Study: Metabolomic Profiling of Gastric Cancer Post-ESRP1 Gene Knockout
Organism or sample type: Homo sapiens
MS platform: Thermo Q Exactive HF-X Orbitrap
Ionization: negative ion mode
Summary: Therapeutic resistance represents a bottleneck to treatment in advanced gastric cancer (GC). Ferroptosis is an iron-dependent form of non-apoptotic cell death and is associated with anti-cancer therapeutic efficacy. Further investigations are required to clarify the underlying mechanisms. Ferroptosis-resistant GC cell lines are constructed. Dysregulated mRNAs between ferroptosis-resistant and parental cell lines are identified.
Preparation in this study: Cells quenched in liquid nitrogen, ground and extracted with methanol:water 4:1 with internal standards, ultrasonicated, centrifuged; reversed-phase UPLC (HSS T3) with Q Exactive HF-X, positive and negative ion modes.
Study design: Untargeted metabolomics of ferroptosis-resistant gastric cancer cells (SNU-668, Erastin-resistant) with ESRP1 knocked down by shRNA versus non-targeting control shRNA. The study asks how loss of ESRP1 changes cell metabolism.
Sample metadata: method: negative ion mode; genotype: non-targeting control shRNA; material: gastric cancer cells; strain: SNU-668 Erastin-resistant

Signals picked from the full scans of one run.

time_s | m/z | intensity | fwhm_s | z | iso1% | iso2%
340 | 370.8757 | 4.2e5 | 14 | - | - | -
340 | 320.8883 | 3.7e5 | 49 | - | - | -
340 | 395.8974 | 2.9e5 | 29 | - | - | -
340 | 155.9468 | 2.7e5 | 24 | - | - | -
341 | 112.9221 | 3.5e6 | 73 | - | - | -
341 | 289.9489 | 2.8e6 | 56 | 1 | 31 | -
341 | 120.9538 | 2.6e6 | 3 | - | - | -
341 | 130.9826 | 1.8e6 | 52 | - | - | -
341 | 122.9510 | 1.1e6 | 114 | - | - | -
341 | 172.8295 | 4.2e5 | 20 | - | - | -
341 | 393.8999 | 3.6e5 | 36 | - | - | -
341 | 379.9084 | 2.8e5 | 32 | - | - | -
342 | 376.9099 | 9.4e5 | 30 | - | - | -
342 | 387.9400 | 2.8e5 | 27 | - | - | -
342 | 280.9208 | 2.2e6 | 63 | - | - | -
342 | 130.0863 | 1.8e6 | 27 | - | - | -
342 | 136.8907 | 1.4e6 | 27 | - | - | -
342 | 291.9463 | 9.1e5 | 37 | 1 | 15 | -
342 | 378.9070 | 6.6e5 | 37 | - | - | -
342 | 177.9655 | 4.9e5 | 23 | - | - | -
342 | 217.9375 | 3.3e5 | 18 | - | - | -
342 | 322.8856 | 3.3e5 | 19 | - | - | -
342 | 167.9363 | 3.4e6 | 51 | - | - | -
342 | 187.0968 | 3.1e6 | 3 | 1 | 12 | -
342 | 302.8279 | 5.0e5 | 29 | - | - | -
342 | 245.0433 | 4.6e5 | 3 | - | - | -
342 | 150.9531 | 3.7e5 | 16 | - | - | -
342 | 360.8469 | 3.0e5 | 9 | - | - | -
342 | 497.3336 | 2.8e5 | 9 | - | - | -
343 | 261.1373 | 3.7e5 | 12 | - | - | -
343 | 225.9068 | 2.9e5 | 24 | - | - | -
343 | 173.0298 | 2.7e5 | 20 | - | - | -
343 | 376.2178 | 1.0e6 | 9 | 1 | 23 | -
343 | 514.3233 | 5.6e5 | 10 | - | - | -
344 | 137.9440 | 9.0e5 | 45 | - | - | -
344 | 135.8938 | 5.5e5 | 10 | - | - | -
344 | 113.9228 | 5.0e5 | 40 | - | - | -
344 | 169.9337 | 4.5e5 | 16 | - | - | -
344 | 139.9412 | 4.3e5 | 23 | - | - | -
344 | 168.9369 | 3.8e5 | 39 | - | - | -
344 | 148.9150 | 3.3e5 | 14 | - | - | -
344 | 750.8878 | 3.0e5 | 2 | 2 | 69 | -
344 | 120.9538 | 2.9e6 | 10 | - | - | -
344 | 175.9679 | 2.8e6 | 70 | - | - | -
344 | 132.8668 | 1.8e6 | 21 | - | - | -
344 | 401.2398 | 6.4e5 | 9 | 1 | 25 | -
344 | 160.8330 | 3.5e5 | 7 | - | - | -
344 | 374.2210 | 3.2e6 | 9 | 1 | 20 | -
344 | 111.9257 | 7.6e5 | 27 | - | - | -
344 | 406.1977 | 5.4e5 | 2 | - | - | -
345 | 766.8522 | 2.7e5 | 1 | - | - | -
345 | 315.1746 | 1.9e6 | 2 | 1 | 15 | -
345 | 699.8044 | 6.9e5 | 2 | 2 | 88 | -
345 | 386.9387 | 5.6e5 | 52 | - | - | -
345 | 176.9687 | 3.6e5 | 26 | - | - | -
345 | 487.3047 | 2.0e6 | 8 | 1 | 28 | 32
345 | 880.8769 | 1.7e6 | 2 | 2 | 113 | -
345 | 266.9245 | 9.7e5 | 42 | 1 | 16 | -
345 | 891.8628 | 4.8e5 | 2 | 2 | 58 | -
346 | 590.2616 | 5.0e5 | 3 | 2 | 86 | -
346 | 639.2252 | 4.5e5 | 2 | 2 | 82 | -
346 | 162.8297 | 3.6e5 | 5 | - | - | -
346 | 388.9365 | 2.7e5 | 27 | - | - | -
347 | 160.8328 | 4.5e5 | 2 | - | - | -
347 | 90.9991 | 3.3e5 | 3 | - | - | -
347 | 610.2533 | 2.2e6 | 3 | 2 | 77 | -
347 | 143.9149 | 4.4e5 | 50 | - | - | -
347 | 111.0189 | 1.8e6 | 94 | - | - | -
347 | 145.0861 | 8.5e5 | 3 | - | - | -
347 | 621.2425 | 6.3e5 | 3 | 2 | 57 | -
348 | 139.9234 | 3.2e5 | 41 | - | - | -
349 | 82.9708 | 3.2e6 | 5 | - | - | -
349 | 180.8988 | 6.8e5 | 18 | - | - | -
349 | 816.8289 | 4.1e5 | 4 | 2 | 78 | -
349 | 132.8668 | 1.7e6 | 18 | - | - | -
349 | 283.9144 | 1.0e6 | 52 | - | - | -
349 | 408.2056 | 9.0e5 | 4 | 1 | 23 | -
349 | 162.8317 | 4.6e5 | 7 | - | - | -
349 | 214.1444 | 3.5e5 | 2 | - | - | -
349 | 182.8959 | 2.8e5 | 25 | - | - | -
349 | 638.2848 | 4.2e5 | 2 | - | - | -
349 | 164.7957 | 3.8e5 | 24 | - | - | -
349 | 292.7993 | 3.6e5 | 10 | - | - | -
349 | 190.1391 | 3.0e5 | 2 | - | - | -
349 | 173.0811 | 2.7e5 | 10 | - | - | -
350 | 152.9721 | 1.1e6 | 14 | - | - | -
350 | 627.2983 | 1.0e6 | 3 | 2 | 59 | -
350 | 343.2229 | 7.6e5 | 2 | - | - | -
350 | 172.8671 | 6.7e5 | 26 | - | - | -
350 | 397.1133 | 5.2e5 | 2 | - | - | -
350 | 78.9579 | 3.1e5 | 17 | - | - | -
350 | 423.1127 | 2.8e5 | 2 | - | - | -
350 | 156.9664 | 2.8e5 | 11 | - | - | -
350 | 102.9557 | 3.7e6 | 3 | - | - | -
350 | 112.9845 | 3.6e6 | 2 | - | - | -
350 | 271.8885 | 3.5e6 | 9 | - | - | -
350 | 166.8322 | 3.2e6 | 26 | - | - | -
350 | 129.8919 | 1.8e6 | 55 | - | - | -
350 | 255.0695 | 1.6e6 | 2 | - | - | -
350 | 526.1644 | 1.4e6 | 2 | 1 | 36 | -
350 | 238.8347 | 9.0e5 | 8 | - | - | -
350 | 190.9278 | 7.1e5 | 6 | - | - | -
350 | 159.0654 | 3.5e5 | 7 | - | - | -
350 | 140.9486 | 3.2e5 | 13 | - | - | -
350 | 243.1235 | 2.7e5 | 6 | - | - | -
351 | 131.8890 | 1.8e6 | 10 | - | - | -
351 | 96.9271 | 5.5e5 | 20 | - | - | -
351 | 161.8748 | 4.9e5 | 23 | - | - | -
351 | 260.8634 | 3.5e5 | 8 | - | - | -
351 | 140.8870 | 2.9e5 | 18 | - | - | -
351 | 120.9268 | 2.8e5 | 9 | - | - | -
351 | 232.8433 | 2.5e6 | 9 | 1 | 25 | -
351 | 218.9339 | 1.1e6 | 98 | - | - | -
351 | 390.1952 | 8.0e5 | 3 | - | - | -
351 | 263.1054 | 5.3e5 | 1 | - | - | -
351 | 284.7674 | 4.5e5 | 7 | - | - | -
351 | 253.8278 | 4.3e5 | 9 | - | - | -
351 | 273.1344 | 4.0e5 | 2 | - | - | -
351 | 294.7963 | 3.5e5 | 10 | - | - | -
351 | 314.7936 | 3.4e5 | 15 | - | - | -
351 | 89.0083 | 3.3e5 | 29 | - | - | -
352 | 216.9367 | 2.2e6 | 112 | - | - | -
352 | 224.8115 | 1.4e6 | 10 | 1 | 23 | 81
352 | 201.1125 | 1.0e6 | 3 | - | - | -
352 | 222.8144 | 8.1e5 | 9 | - | - | -
352 | 298.9073 | 7.8e5 | 9 | - | - | -
352 | 209.0943 | 6.9e5 | 17 | - | - | -
352 | 228.8059 | 5.2e5 | 9 | - | - | -
352 | 159.1018 | 4.0e5 | 3 | - | - | -
352 | 353.1423 | 3.1e5 | 6 | - | - | -
352 | 206.9078 | 2.2e6 | 15 | - | - | -
352 | 208.9049 | 1.7e6 | 15 | 1 | 14 | -
352 | 261.8596 | 1.6e6 | 8 | 1 | 25 | 48
352 | 259.8625 | 1.2e6 | 8 | - | - | -
352 | 134.8826 | 1.1e6 | 39 | - | - | -
352 | 251.8308 | 7.1e5 | 8 | - | - | -
352 | 258.8322 | 5.4e5 | 9 | - | - | -
352 | 286.8813 | 4.9e5 | 7 | - | - | -
352 | 282.7703 | 4.1e5 | 10 | - | - | -
352 | 198.8761 | 4.0e5 | 12 | - | - | -
352 | 248.8034 | 3.3e5 | 14 | - | - | -
352 | 224.8790 | 3.2e5 | 10 | - | - | -
352 | 299.9085 | 3.0e5 | 4 | - | - | -
352 | 223.8152 | 2.7e5 | 4 | - | - | -
353 | 306.9390 | 3.3e6 | 32 | 1 | 28 | 32
353 | 264.8668 | 4.7e5 | 12 | - | - | -
353 | 186.9307 | 3.4e5 | 7 | - | - | -
353 | 151.8732 | 3.0e5 | 6 | - | - | -
353 | 312.7953 | 2.8e5 | 15 | - | - | -
353 | 313.1115 | 2.8e5 | 3 | - | - | -
353 | 296.9101 | 1.3e6 | 9 | 1 | 31 | -
353 | 160.8027 | 1.1e6 | 21 | - | - | -
353 | 154.9692 | 7.9e5 | 14 | - | - | -
353 | 228.1600 | 5.4e5 | 3 | - | - | -
353 | 249.8336 | 4.2e5 | 9 | - | - | -
353 | 319.9258 | 3.3e5 | 3 | - | - | -
353 | 278.8496 | 3.0e5 | 7 | - | - | -
353 | 155.8746 | 2.9e5 | 17 | - | - | -
354 | 349.1981 | 6.3e5 | 3 | - | - | -
354 | 182.8820 | 5.7e5 | 13 | - | - | -
354 | 126.8800 | 5.4e5 | 24 | - | - | -
354 | 196.8790 | 4.1e5 | 8 | - | - | -
354 | 195.8594 | 3.7e5 | 14 | - | - | -
354 | 321.9229 | 3.2e5 | 3 | - | - | -
354 | 155.8731 | 2.9e5 | 11 | - | - | -
354 | 162.8783 | 8.3e5 | 10 | - | - | -
354 | 243.9558 | 5.3e5 | 12 | - | - | -
354 | 210.9022 | 4.9e5 | 10 | - | - | -
354 | 171.1019 | 3.8e5 | 7 | - | - | -
354 | 160.9051 | 3.5e5 | 17 | - | - | -
355 | 160.8774 | 8.3e5 | 16 | - | - | -
355 | 256.8350 | 6.0e5 | 15 | - | - | -
355 | 357.0611 | 4.6e5 | 2 | - | - | -
355 | 288.8787 | 4.3e5 | 7 | - | - | -
355 | 266.8639 | 4.1e5 | 17 | - | - | -
355 | 195.7578 | 4.0e5 | 9 | - | - | -
355 | 138.8896 | 3.9e5 | 30 | - | - | -
355 | 184.8795 | 3.1e5 | 16 | - | - | -
355 | 140.8862 | 2.7e5 | 37 | - | - | -
355 | 269.0851 | 2.2e6 | 2 | - | - | -
355 | 162.8463 | 4.5e5 | 8 | - | - | -
355 | 327.1267 | 3.6e5 | 4 | - | - | -
355 | 367.1578 | 3.5e5 | 8 | - | - | -
355 | 138.9514 | 3.1e5 | 16 | - | - | -
356 | 194.9557 | 7.2e5 | 24 | - | - | -
356 | 233.9270 | 6.1e5 | 14 | - | - | -
356 | 215.1282 | 4.9e5 | 2 | - | - | -
356 | 161.9019 | 4.7e5 | 13 | - | - | -
356 | 304.7646 | 3.3e5 | 13 | - | - | -
356 | 369.2276 | 3.2e5 | 6 | - | - | -
356 | 229.1342 | 3.1e5 | 3 | - | - | -
356 | 186.9240 | 2.7e6 | 15 | - | - | -
356 | 707.1773 | 1.7e6 | 4 | 1 | 39 | 23
356 | 667.1889 | 6.4e5 | 4 | - | - | -
356 | 305.0815 | 6.0e5 | 2 | - | - | -
356 | 371.2432 | 3.5e5 | 5 | - | - | -
356 | 76.1333 | 3.3e5 | 5 | - | - | -
357 | 278.1526 | 6.7e5 | 2 | - | - | -
357 | 139.0060 | 6.4e5 | 15 | - | - | -
357 | 385.1682 | 3.2e5 | 8 | - | - | -
